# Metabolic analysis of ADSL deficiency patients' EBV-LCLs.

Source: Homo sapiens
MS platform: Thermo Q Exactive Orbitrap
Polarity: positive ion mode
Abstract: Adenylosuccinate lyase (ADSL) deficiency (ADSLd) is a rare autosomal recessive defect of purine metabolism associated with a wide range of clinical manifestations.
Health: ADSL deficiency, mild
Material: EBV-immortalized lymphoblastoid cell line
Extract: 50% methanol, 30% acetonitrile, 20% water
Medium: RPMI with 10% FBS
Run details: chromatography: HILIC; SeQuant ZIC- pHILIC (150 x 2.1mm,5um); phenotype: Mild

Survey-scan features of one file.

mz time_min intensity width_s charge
90.091 6.72 1.2e6 19 -
104.071 6.74 1.9e6 5 -
116.076 6.76 2.2e6 19 -
116.084 6.76 1.7e6 21 -
117.068 6.78 1.5e6 9 -
717.061 6.78 1.4e6 18 1
713.067 6.83 3.0e6 16 1
711.070 6.83 2.4e6 15 1
709.073 6.83 1.2e6 15 1
158.092 6.95 1.6e6 8 -
239.139 6.97 2.8e6 172 1
101.071 7.04 9.7e6 6 -
158.092 7.04 2.3e6 8 1
125.071 7.14 3.0e6 25 -
163.116 7.14 1.9e6 6 -
143.082 7.22 1.5e7 29 1
144.982 7.22 5.1e6 11 -
144.085 7.22 9.9e5 29 -
101.071 7.25 1.3e7 13 -
88.076 7.27 1.2e6 29 1
182.081 7.29 7.3e6 19 -
136.076 7.29 1.5e6 27 1
122.081 7.31 4.3e7 22 1
101.071 7.31 1.3e7 39 -
104.071 7.31 8.7e6 67 -
116.071 7.31 6.6e6 14 -
146.118 7.31 1.8e6 9 -
165.055 7.33 9.6e5 19 1
333.169 7.35 1.4e6 23 1
124.087 7.37 9.7e6 182 -
144.982 7.39 5.3e6 13 -
162.105 7.41 1.7e6 8 -
146.980 7.44 2.5e6 33 1
162.112 7.46 2.4e8 11 -
83.060 7.46 7.4e6 10 -
88.076 7.46 1.2e6 16 -
144.982 7.52 5.4e6 5 -
162.119 7.54 1.7e6 24 -
162.132 7.54 1.2e6 9 1
128.954 7.56 1.7e6 32 -
162.112 7.58 2.9e8 15 1
116.071 7.58 3.3e6 8 -
125.071 7.58 2.9e6 30 -
163.110 7.58 1.0e6 24 -
144.982 7.60 5.7e6 28 -
165.114 7.60 3.6e6 215 -
88.076 7.65 1.2e6 10 1
128.954 7.71 1.7e6 11 -
146.980 7.73 2.4e6 15 -
160.133 7.77 4.8e6 16 1
128.954 7.84 1.6e6 11 -
146.118 7.86 4.9e7 25 1
144.102 7.94 5.4e6 16 1
148.097 7.96 1.1e6 42 -
101.071 8.00 1.3e7 9 -
118.086 8.00 8.2e6 34 -
144.102 8.05 4.3e6 8 -
83.060 8.07 7.2e6 33 -
166.053 8.07 5.0e6 18 1
205.068 8.09 1.3e6 26 1
101.071 8.13 1.2e7 9 -
143.082 8.19 5.0e6 122 -
125.071 8.19 3.0e6 49 -
116.071 8.22 1.1e7 5 1
116.071 8.34 2.1e6 13 -
175.108 8.34 1.9e6 19 1
122.081 8.40 1.9e6 38 -
83.060 8.49 5.9e6 35 -
141.114 8.51 1.1e6 120 -
101.071 8.55 1.0e7 11 -
128.954 8.66 1.8e6 30 -
104.071 8.68 8.3e6 24 -
116.071 8.68 3.5e6 9 -
128.954 8.87 1.6e6 6 -
116.071 8.93 1.8e6 15 -
101.071 8.95 1.1e7 41 -
118.086 8.95 1.1e7 57 -
125.071 8.95 2.7e6 20 -
158.154 8.95 1.8e6 28 1
141.114 8.95 1.1e6 23 -
149.129 9.08 2.7e6 9 1
120.066 9.12 1.2e7 19 1
102.055 9.12 2.1e6 13 1
88.076 9.12 1.7e6 82 -
104.071 9.16 1.1e7 19 1
144.982 9.18 7.3e6 91 -
167.049 9.18 5.4e6 8 1
146.980 9.18 3.7e6 96 -
190.107 9.18 3.5e6 126 1
125.071 9.18 2.9e6 14 -
116.071 9.18 1.7e6 13 -
88.076 9.18 1.4e6 21 -
141.113 9.18 1.1e6 96 -
122.081 9.18 1.1e6 33 -
104.071 9.25 1.0e7 24 1
88.076 9.25 1.1e6 6 -
126.022 9.27 5.4e7 15 1
251.037 9.27 2.7e6 12 1
148.004 9.27 2.4e6 19 1
147.076 9.27 1.7e6 12 -
127.025 9.27 1.3e6 15 -
143.049 9.27 1.3e6 16 -
174.087 9.27 1.2e6 23 1
148.097 9.35 1.7e6 81 -
169.986 9.39 1.1e6 31 -
172.116 9.43 1.2e6 196 -
118.086 9.46 1.1e7 34 -
125.071 9.46 2.4e6 18 -
343.153 9.46 1.9e6 15 1
86.060 9.48 1.9e6 13 -
114.055 9.48 1.4e6 13 -
132.066 9.50 1.5e8 11 1
234.077 9.50 1.2e7 45 1
250.051 9.50 1.3e6 41 -
132.076 9.52 1.5e8 5 -
133.069 9.52 7.8e6 13 1
116.071 9.52 1.8e6 10 -
445.165 9.52 1.4e6 16 1
88.076 9.52 1.2e6 10 -
90.055 9.54 1.1e7 6 -
143.082 9.54 3.5e6 23 -
132.069 9.56 3.4e6 16 -
106.086 9.56 2.1e6 18 -
132.071 9.58 3.4e6 14 -
247.140 9.58 1.7e6 13 1
90.055 9.60 1.0e7 13 1
132.077 9.62 7.7e8 7 1
132.081 9.66 4.1e6 16 -
132.035 9.66 2.4e6 16 -
343.164 9.66 2.0e6 19 1
124.087 9.69 7.8e6 16 -
154.059 9.69 2.4e6 15 -
136.048 9.69 1.2e6 14 -
132.077 9.71 1.2e9 6 1
118.086 9.71 1.2e7 18 -
133.074 9.71 1.2e7 15 1
83.060 9.71 6.1e6 11 -
114.066 9.71 3.1e6 14 -
263.146 9.71 2.5e6 9 1
132.062 9.75 3.5e6 11 -
132.119 9.75 1.9e6 10 -
132.064 9.75 1.6e6 13 -
133.080 9.77 5.0e7 9 -
129.066 9.79 3.9e6 5 -
132.093 9.79 3.2e6 13 -
110.027 9.79 1.9e6 5 -
132.060 9.81 1.8e6 13 -
258.110 9.83 1.9e7 15 1
280.092 9.83 2.3e6 11 -
574.094 9.83 2.2e6 10 1
129.066 9.85 7.3e6 8 1
118.086 9.90 1.1e7 15 -
124.087 9.90 7.8e6 25 -
156.077 9.92 2.0e7 20 1
171.113 9.92 1.4e7 248 -
104.071 9.92 1.1e7 24 1
110.027 9.92 5.3e6 10 1
143.082 9.92 3.3e6 30 -
146.980 9.92 3.2e6 48 -
132.066 9.92 1.8e6 8 -
110.071 9.96 2.1e6 16 1
132.066 9.96 1.3e6 8 -
128.954 9.98 1.3e6 37 -
131.053 10.02 1.9e6 5 -
84.044 10.06 2.0e6 5 -
445.165 10.11 1.8e6 13 1
402.128 10.11 1.2e6 23 1
234.077 10.13 1.5e7 35 -
170.058 10.13 8.5e6 18 1
216.066 10.13 9.9e5 38 -
83.060 10.15 4.9e6 4 -
147.094 10.15 2.1e6 8 -
147.057 10.15 2.1e6 6 -
315.127 10.15 1.9e6 14 -
130.034 10.15 1.2e6 6 -
130.064 10.15 1.2e6 8 -
101.071 10.17 1.4e7 34 -
130.045 10.17 2.0e6 8 -
147.070 10.19 4.3e6 11 -
130.045 10.19 2.4e6 11 -
147.028 10.19 1.4e6 15 -
147.066 10.19 1.0e6 11 -
133.061 10.21 1.4e7 6 -
191.040 10.21 2.7e6 20 -
102.055 10.21 1.8e6 14 -
147.076 10.23 5.9e8 15 1
130.050 10.23 3.3e8 15 1
171.076 10.23 2.9e7 14 1
146.093 10.23 1.5e7 13 1
84.044 10.23 1.1e7 11 1
169.058 10.25 3.3e7 15 1
358.164 10.25 6.1e6 15 1
148.073 10.25 4.6e6 15 -
151.048 10.25 2.3e6 15 -
131.047 10.25 1.3e6 14 -
337.109 10.25 1.0e6 15 -
185.032 10.27 1.7e6 15 -
152.032 10.27 1.7e6 14 -
147.081 10.29 2.4e6 14 -
130.054 10.29 1.8e6 15 1
147.124 10.29 9.6e5 11 -
148.080 10.32 2.5e7 5 -
133.061 10.32 1.9e7 9 1
83.060 10.32 6.6e6 29 -
88.076 10.32 1.0e6 20 -
155.043 10.34 1.5e6 13 -
235.080 10.34 1.1e6 35 -
131.053 10.36 1.0e7 6 -
146.980 10.36 2.6e6 5 -
177.025 10.36 1.2e6 11 -
104.071 10.38 3.5e7 5 -
148.097 10.40 1.8e6 94 -
88.076 10.40 1.0e6 16 -
90.055 10.44 6.6e6 13 1
104.071 10.46 4.3e7 14 1
87.044 10.46 4.7e6 14 1
86.060 10.46 4.6e6 13 1
105.074 10.46 2.0e6 16 1
128.954 10.46 9.9e5 10 -
128.071 10.46 9.5e5 10 -
101.071 10.55 8.1e6 13 -
139.018 10.55 1.1e6 30 -
348.070 10.57 1.6e7 13 1
144.982 10.57 8.7e6 45 1
106.050 10.57 1.3e6 5 -
559.158 10.59 2.3e6 11 1
315.158 10.59 2.1e6 20 1
118.086 10.61 1.6e7 57 1
136.062 10.61 4.2e6 9 1
118.061 10.61 2.2e6 4 -
76.039 10.61 1.6e6 5 -
101.060 10.61 1.3e6 10 -
179.048 10.63 1.5e6 13 -
308.091 10.65 1.3e8 11 1
330.073 10.65 1.1e7 12 1
171.076 10.65 6.8e6 6 -
519.179 10.65 2.6e6 10 1
212.095 10.67 1.0e8 62 -
194.085 10.67 6.2e6 65 1
124.087 10.67 6.0e6 9 -
84.044 10.67 5.2e6 6 -
214.091 10.67 4.6e6 52 -
106.050 10.67 2.7e6 9 1
148.080 10.67 1.5e6 12 -
149.058 10.69 1.4e6 12 -
130.050 10.73 7.9e7 12 1
102.055 10.73 1.3e7 12 1
171.076 10.73 9.0e6 5 1
148.060 10.76 3.9e8 12 1
149.064 10.76 2.3e7 12 1
664.116 10.76 8.5e6 12 1
213.098 10.76 8.2e6 34 -
84.044 10.76 7.1e6 5 1
359.148 10.76 2.0e6 12 1
118.061 10.78 1.8e7 11 1
101.071 10.78 7.9e6 21 -
83.060 10.78 5.1e6 24 -
332.562 10.78 3.9e6 14 2
123.055 10.78 3.0e6 14 1
192.024 10.80 1.7e6 13 -
329.149 10.82 9.9e5 10 1
361.183 10.84 2.1e6 9 1
216.063 10.86 1.0e6 11 -
123.055 10.88 3.2e6 30 -
250.051 10.90 2.1e6 15 -
445.165 10.92 1.2e6 13 1
235.080 10.92 1.0e6 15 1
124.087 10.94 6.0e6 24 -
189.123 10.94 3.0e6 125 -
143.082 10.94 2.5e6 6 -
178.009 11.01 1.3e6 10 -
176.103 11.03 1.9e6 10 1
134.045 11.05 1.5e7 11 1
104.071 11.05 5.2e6 6 -
88.039 11.05 9.6e5 11 -
395.161 11.07 6.2e6 15 1
184.098 11.07 4.4e6 10 1
184.064 11.09 9.2e6 7 -
156.042 11.09 4.0e6 13 -
427.106 11.09 3.9e6 11 1
184.050 11.09 3.9e6 13 1
184.062 11.09 3.2e6 9 -
339.108 11.09 2.3e6 10 -
184.094 11.09 1.3e6 7 -
184.047 11.11 5.4e6 9 1
125.000 11.11 3.0e6 14 -
184.139 11.11 2.0e6 14 -
184.089 11.11 1.6e6 10 -
367.139 11.13 4.0e7 10 1
83.060 11.13 5.7e6 14 -
185.071 11.13 4.5e6 14 -
550.206 11.13 2.4e6 9 -
207.059 11.13 1.5e6 19 -
98.984 11.13 1.4e6 9 -
245.113 11.13 9.6e5 15 -
88.076 11.13 9.6e5 19 -
184.073 11.15 1.3e9 14 1
262.051 11.15 3.0e7 18 1
101.071 11.15 7.8e6 21 -
578.227 11.15 3.0e6 10 1
139.018 11.15 1.6e6 29 -
389.121 11.17 6.1e6 10 1
600.209 11.17 1.6e6 9 1
116.071 11.17 1.2e6 52 -
206.055 11.20 2.3e7 19 -
120.102 11.20 4.0e6 5 -
102.091 11.20 1.4e6 5 -
184.042 11.20 1.2e6 14 -
184.091 11.20 9.6e5 20 -
184.100 11.22 4.4e6 13 -
184.104 11.22 1.6e6 16 -
628.230 11.22 1.0e6 9 -
263.050 11.22 1.0e6 16 -
184.084 11.24 5.4e6 11 -
417.143 11.24 4.6e6 10 1
284.033 11.24 1.3e6 20 -
228.037 11.26 1.0e6 16 -
445.165 11.32 2.9e6 13 1
234.077 11.36 2.2e7 39 -
104.071 11.36 8.3e6 53 -
124.087 11.36 6.5e6 258 -
144.982 11.36 5.6e6 24 -
83.060 11.36 4.5e6 68 -
250.051 11.36 2.5e6 38 1
125.071 11.36 1.7e6 21 1
148.097 11.36 1.5e6 5 -
120.102 11.36 1.5e6 5 -
143.082 11.38 2.5e6 8 -
128.954 11.45 1.7e6 13 -
148.097 11.45 1.7e6 394 -
144.982 11.51 6.4e6 15 -
143.082 11.51 2.6e6 9 -
125.071 11.57 1.4e6 13 -
216.066 11.62 1.1e6 44 1
236.073 11.66 9.8e5 38 1
399.144 11.70 5.1e6 16 1
608.089 11.70 3.8e6 10 1
625.115 11.70 1.3e6 9 1
118.086 11.72 1.1e7 396 -
171.113 11.72 9.9e6 91 -
101.071 11.72 7.7e6 251 -
74.096 11.72 4.3e6 11 1
147.076 11.72 4.0e6 5 1
204.087 11.72 2.2e6 10 1
212.043 11.72 1.7e6 9 -
235.080 11.72 1.6e6 43 -
132.077 11.72 1.2e6 6 -
630.071 11.72 9.7e5 11 1
157.170 11.72 9.6e5 48 -
128.954 11.85 1.9e6 30 -
88.076 11.85 1.0e6 34 -
125.071 11.87 1.6e6 20 -
144.982 11.95 5.5e6 20 -
142.026 11.99 2.7e6 13 1
428.037 12.12 8.7e6 15 1
104.107 12.21 9.6e6 5 -
104.107 12.25 3.7e7 4 -
144.982 12.35 6.6e6 24 1
114.091 12.35 2.2e6 9 -
125.071 12.35 1.4e6 11 -
104.107 12.42 1.7e8 13 1
105.110 12.42 9.3e6 14 1
131.118 12.44 9.5e6 15 1
142.948 12.46 1.0e6 175 -
104.110 12.46 1.0e6 14 -
422.036 12.50 9.8e5 9 1
584.089 12.52 1.7e6 10 1
125.071 12.56 1.3e6 263 -
144.982 12.69 6.2e6 34 -
143.082 12.69 2.1e6 47 -
83.060 12.77 3.6e6 54 -
375.115 12.79 5.2e6 10 1
242.642 12.81 2.6e6 13 2
265.112 12.83 1.6e6 21 1
621.569 13.07 1.4e6 36 -
709.934 13.09 5.0e6 41 1
710.507 13.09 1.2e6 42 -
709.791 13.13 4.0e6 41 -
508.003 13.13 3.4e6 24 1
828.089 13.13 2.7e6 34 3
710.364 13.13 2.4e6 31 -
621.444 13.13 2.0e6 42 -
709.648 13.13 1.7e6 31 1
710.077 13.15 4.9e6 38 -
710.221 13.15 3.7e6 39 -
828.256 13.15 2.7e6 29 -
828.590 13.17 1.2e6 39 -
136.062 13.22 8.8e6 10 1
171.113 13.24 7.5e6 13 -
621.319 13.24 2.2e6 37 -
827.922 13.24 2.1e6 39 -
247.094 13.24 2.0e6 23 1
88.076 13.24 9.7e5 202 -
621.193 13.28 1.5e6 43 2
83.060 13.32 2.9e6 143 -
171.113 13.47 8.2e6 17 -
144.982 13.55 5.4e6 106 -
143.082 13.55 1.8e6 131 -
203.150 13.62 4.5e6 13 1
171.113 13.81 7.0e6 12 -
